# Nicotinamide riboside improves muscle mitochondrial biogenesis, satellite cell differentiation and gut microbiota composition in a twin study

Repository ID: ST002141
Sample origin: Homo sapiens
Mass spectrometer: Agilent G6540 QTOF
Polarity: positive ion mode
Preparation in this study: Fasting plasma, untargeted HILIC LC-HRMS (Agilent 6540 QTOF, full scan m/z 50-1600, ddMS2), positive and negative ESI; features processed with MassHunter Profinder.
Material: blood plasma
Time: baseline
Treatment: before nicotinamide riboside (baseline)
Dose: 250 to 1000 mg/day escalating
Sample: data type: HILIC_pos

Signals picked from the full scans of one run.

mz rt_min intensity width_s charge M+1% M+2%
300.289 11.67 5.2e2 9 - - -
453.347 11.67 4.3e2 5 - - -
64.926 11.67 4.2e2 7 - - -
141.101 11.67 4.2e2 10 - - -
356.076 11.67 4.1e2 16 - - -
924.017 11.68 4.8e2 7 - - -
211.170 11.69 4.4e2 12 - - -
572.462 11.69 4.2e2 7 - - -
242.222 11.70 9.2e2 22 - - -
300.201 11.70 5.7e2 4 - - -
280.237 11.70 5.6e2 13 - - -
290.282 11.70 5.0e2 7 - - -
703.537 11.70 4.2e2 10 - - -
227.169 11.71 1.6e3 10 - - -
364.306 11.71 6.8e2 7 - - -
211.143 11.71 4.9e2 16 - - -
454.374 11.72 5.7e2 32 - - -
185.165 11.72 5.5e2 2 - - -
133.084 11.72 4.0e2 5 - - -
224.129 11.73 5.8e2 9 - - -
167.118 11.73 4.5e2 13 - - -
225.123 11.73 4.2e2 6 - - -
337.328 11.74 1.1e3 20 - - -
240.195 11.74 7.8e2 7 - - -
676.678 11.74 5.2e2 7 - - -
440.358 11.75 6.8e2 13 - - -
182.136 11.75 5.0e2 10 - - -
169.085 11.75 4.4e2 4 - - -
541.450 11.76 7.6e2 23 - - -
306.280 11.76 5.0e2 13 - - -
272.226 11.76 4.7e2 8 - - -
135.055 11.76 4.5e2 4 - - -
349.294 11.77 5.7e2 7 - - -
208.169 11.77 5.2e2 12 - - -
297.242 11.77 5.2e2 6 - - -
542.434 11.77 4.2e2 15 - - -
311.185 11.78 5.0e2 21 - - -
406.203 11.78 4.3e2 5 - - -
452.356 11.78 4.2e2 13 - - -
367.377 11.78 4.0e2 6 - - -
316.321 11.80 8.4e2 34 - - -
300.203 11.80 7.2e2 6 - - -
383.398 11.80 4.8e2 15 - - -
279.162 11.80 4.8e2 5 - - -
408.332 11.80 4.3e2 7 - - -
213.144 11.81 9.0e2 8 - - -
277.199 11.81 7.4e2 15 - - -
145.076 11.81 5.6e2 13 - - -
110.060 11.81 4.3e2 29 - - -
227.174 11.82 1.7e3 4 - - -
200.165 11.82 7.0e2 8 - - -
306.276 11.82 4.2e2 12 - - -
166.122 11.83 4.0e2 7 - - -
114.091 11.84 1.2e3 7 - - -
92.933 11.84 5.8e2 11 - - -
498.399 11.84 5.6e2 5 - - -
196.154 11.84 4.2e2 6 - - -
300.291 11.84 4.0e2 6 - - -
230.174 11.85 5.6e2 6 - - -
410.347 11.86 5.5e2 17 - - -
225.195 11.86 4.7e2 7 - - -
319.280 11.87 6.5e2 5 - - -
268.227 11.87 5.1e2 10 - - -
290.286 11.87 5.0e2 11 - - -
169.088 11.87 4.3e2 3 - - -
243.208 11.88 8.8e2 10 - - -
216.195 11.88 6.0e2 8 - - -
484.405 11.88 5.6e2 23 - - -
235.131 11.88 4.6e2 4 - - -
366.320 11.88 4.2e2 8 - - -
665.466 11.89 5.6e2 7 - - -
1229.008 11.89 4.6e2 9 - - -
466.375 11.89 4.3e2 8 - - -
364.306 11.90 6.0e2 5 - - -
234.100 11.90 6.0e2 4 - - -
142.122 11.90 5.6e2 35 - - -
133.076 11.90 4.9e2 6 - - -
150.075 11.91 6.2e2 6 - - -
129.102 11.92 1.1e3 13 - - -
111.056 11.93 8.4e2 7 - - -
454.375 11.93 6.1e2 7 - - -
394.165 11.93 6.1e2 23 - - -
153.102 11.93 5.5e2 4 - - -
223.988 11.93 5.2e2 6 - - -
924.016 11.93 5.1e2 24 - - -
309.298 11.94 8.2e2 21 - - -
251.154 11.94 6.1e2 12 - - -
200.163 11.94 4.7e2 4 - - -
172.097 11.94 4.3e2 6 - - -
185.164 11.94 4.1e2 9 - - -
350.293 11.94 4.1e2 3 - - -
337.325 11.95 9.5e2 10 - - -
347.316 11.95 6.9e2 13 - - -
408.330 11.95 5.7e2 13 - - -
396.358 11.95 5.6e2 31 - - -
708.509 11.95 5.0e2 14 - - -
167.154 11.95 4.6e2 21 - - -
228.229 11.95 4.6e2 9 - - -
392.341 11.95 4.4e2 4 - - -
127.086 11.95 4.4e2 5 - - -
131.081 11.95 4.2e2 7 - - -
227.167 11.96 1.4e3 2 - - -
289.293 11.96 6.2e2 10 - - -
453.347 11.96 5.2e2 25 - - -
200.200 11.96 4.8e2 14 - - -
379.325 11.96 4.2e2 18 - - -
224.127 11.97 6.3e2 13 - - -
306.279 11.97 4.6e2 7 - - -
566.565 11.97 4.0e2 13 - - -
226.122 11.97 4.0e2 7 - - -
547.399 11.98 5.3e2 28 - - -
344.229 11.98 4.3e2 10 - - -
251.156 11.99 7.9e2 9 - - -
211.142 11.99 4.2e2 17 - - -
239.148 12.00 9.4e2 11 - - -
243.136 12.00 6.8e2 13 - - -
172.169 12.00 6.6e2 12 - - -
169.085 12.00 5.3e2 6 - - -
230.175 12.00 5.3e2 15 - - -
746.561 12.00 5.2e2 10 - - -
182.986 12.00 4.0e2 6 - - -
498.408 12.01 5.2e2 11 - - -
312.161 12.02 6.5e2 6 - - -
319.285 12.03 7.9e2 12 - - -
680.513 12.03 4.4e2 13 - - -
235.132 12.03 4.4e2 10 - - -
300.204 12.04 6.9e2 10 - - -
542.426 12.04 4.7e2 24 - - -
171.101 12.04 4.2e2 4 - - -
123.055 12.05 6.9e2 6 - - -
496.340 12.05 6.3e2 12 - - -
676.677 12.05 5.8e2 6 - - -
300.228 12.05 5.0e2 9 - - -
244.264 12.05 4.9e2 4 - - -
352.319 12.05 4.7e2 12 - - -
369.348 12.05 4.1e2 4 - - -
394.316 12.06 6.4e2 4 - - -
208.134 12.06 4.5e2 5 - - -
149.023 12.06 4.5e2 4 - - -
520.334 12.06 4.4e2 2 - - -
178.124 12.06 4.4e2 7 - - -
109.076 12.07 1.2e3 6 - - -
289.293 12.07 5.6e2 22 - - -
251.183 12.07 4.6e2 9 - - -
279.159 12.08 6.7e2 13 - - -
224.131 12.08 5.1e2 4 - - -
440.386 12.09 5.7e2 5 - - -
252.207 12.09 4.5e2 9 - - -
209.202 12.09 4.2e2 15 - - -
508.544 12.09 4.0e2 40 - - -
200.166 12.10 5.0e2 15 - - -
116.070 12.10 4.3e2 7 - - -
242.223 12.11 8.6e2 9 - - -
290.286 12.11 6.5e2 15 - - -
410.343 12.11 5.5e2 4 - - -
356.077 12.11 4.5e2 12 - - -
398.369 12.11 4.2e2 4 - - -
209.160 12.12 7.1e2 5 - - -
166.122 12.12 5.3e2 4 - - -
711.209 12.12 4.7e2 40 - - -
107.070 12.12 4.5e2 26 - - -
202.180 12.12 4.2e2 5 - - -
213.142 12.13 7.4e2 4 - - -
216.196 12.13 5.4e2 16 - - -
364.305 12.13 5.3e2 4 - - -
196.152 12.13 4.4e2 4 - - -
213.195 12.14 7.8e2 10 - - -
440.354 12.14 6.1e2 4 - - -
211.171 12.14 4.5e2 16 - - -
208.170 12.15 5.7e2 12 - - -
629.502 12.15 4.3e2 27 - - -
283.173 12.16 5.9e2 3 - - -
297.240 12.16 4.7e2 11 - - -
199.130 12.17 1.1e3 27 - - -
90.935 12.17 1.1e3 7 - - -
396.330 12.17 5.7e2 21 - - -
352.324 12.17 4.4e2 6 - - -
272.224 12.19 6.8e2 9 - - -
279.160 12.19 5.9e2 4 - - -
319.282 12.19 5.0e2 5 - - -
251.187 12.19 4.6e2 6 - - -
392.338 12.19 4.3e2 7 - - -
372.273 12.20 9.3e2 12 - - -
408.331 12.20 6.5e2 18 - - -
230.177 12.20 5.6e2 4 - - -
169.132 12.20 5.2e2 8 - - -
300.208 12.20 4.8e2 10 - - -
184.145 12.21 4.7e2 5 - - -
440.378 12.22 7.1e2 9 - - -
167.153 12.22 6.2e2 16 - - -
111.055 12.22 6.2e2 9 - - -
181.168 12.22 5.4e2 6 - - -
484.382 12.22 5.2e2 3 - - -
225.123 12.22 5.0e2 12 - - -
245.192 12.22 4.7e2 7 - - -
306.281 12.22 4.4e2 13 - - -
244.264 12.22 4.2e2 7 - - -
454.394 12.22 4.0e2 6 - - -
394.317 12.23 5.8e2 10 - - -
466.373 12.23 4.6e2 9 - - -
123.055 12.23 4.5e2 11 - - -
227.207 12.23 4.1e2 4 - - -
149.024 12.24 4.8e2 4 - - -
566.569 12.24 4.3e2 12 - - -
689.525 12.24 4.3e2 6 - - -
226.218 12.24 4.0e2 3 - - -
277.197 12.25 7.7e2 15 - - -
255.207 12.25 5.7e2 5 - - -
171.149 12.25 5.0e2 35 - - -
300.291 12.25 4.4e2 14 - - -
218.077 12.26 9.0e2 7 - - -
185.164 12.26 7.0e2 8 - - -
454.379 12.26 5.3e2 6 - - -
141.102 12.26 4.3e2 15 - - -
309.224 12.26 4.0e2 6 - - -
319.286 12.27 7.5e2 7 - - -
144.137 12.27 6.1e2 16 - - -
352.317 12.27 6.1e2 9 - - -
172.133 12.27 5.0e2 5 - - -
211.169 12.27 5.0e2 2 - - -
211.144 12.27 5.0e2 7 - - -
213.147 12.27 4.6e2 8 - - -
410.346 12.27 4.5e2 8 - - -
243.208 12.28 8.2e2 28 - - -
312.158 12.28 6.2e2 21 - - -
514.417 12.28 4.5e2 4 - - -
440.359 12.29 6.4e2 6 - - -
396.360 12.29 4.0e2 6 - - -
128.107 12.30 6.8e2 7 - - -
156.112 12.30 5.9e2 10 - - -
167.117 12.30 5.8e2 31 - - -
452.353 12.30 4.4e2 8 - - -
294.207 12.30 4.1e2 6 - - -
242.220 12.31 7.1e2 8 - - -
294.253 12.31 4.4e2 13 - - -
267.173 12.31 4.1e2 6 - - -
421.352 12.31 4.0e2 6 - - -
209.164 12.32 6.4e2 11 - - -
454.370 12.32 5.4e2 6 - - -
410.375 12.32 5.3e2 7 - - -
290.282 12.32 4.4e2 5 - - -
309.298 12.33 7.5e2 14 - - -
112.039 12.33 4.8e2 6 - - -
256.227 12.33 4.6e2 18 - - -
369.347 12.34 5.0e2 8 - - -
115.087 12.34 4.7e2 9 - - -
323.291 12.34 4.4e2 11 - - -
673.529 12.35 4.3e2 4 - - -
422.349 12.36 6.6e2 9 - - -
200.164 12.36 5.2e2 5 - - -
244.262 12.36 4.6e2 5 - - -
178.123 12.37 4.9e2 4 - - -
676.678 12.37 4.8e2 7 - - -
547.404 12.37 4.5e2 4 - - -
196.150 12.38 5.3e2 5 - - -
170.127 12.38 4.9e2 9 - - -
121.088 12.39 5.2e2 9 - - -
572.461 12.39 4.0e2 9 - - -
484.391 12.40 6.4e2 4 - - -
208.171 12.40 5.0e2 4 - - -
147.056 12.40 4.7e2 9 - - -
181.169 12.41 5.7e2 2 - - -
131.081 12.41 5.2e2 4 - - -
340.284 12.42 5.2e2 2 - - -
169.087 12.42 5.1e2 15 - - -
170.154 12.42 4.7e2 4 - - -
786.205 12.42 4.3e2 8 - - -
605.385 12.44 1.2e3 3 - - -
337.145 12.44 5.1e2 5 - - -
245.191 12.44 4.9e2 4 - - -
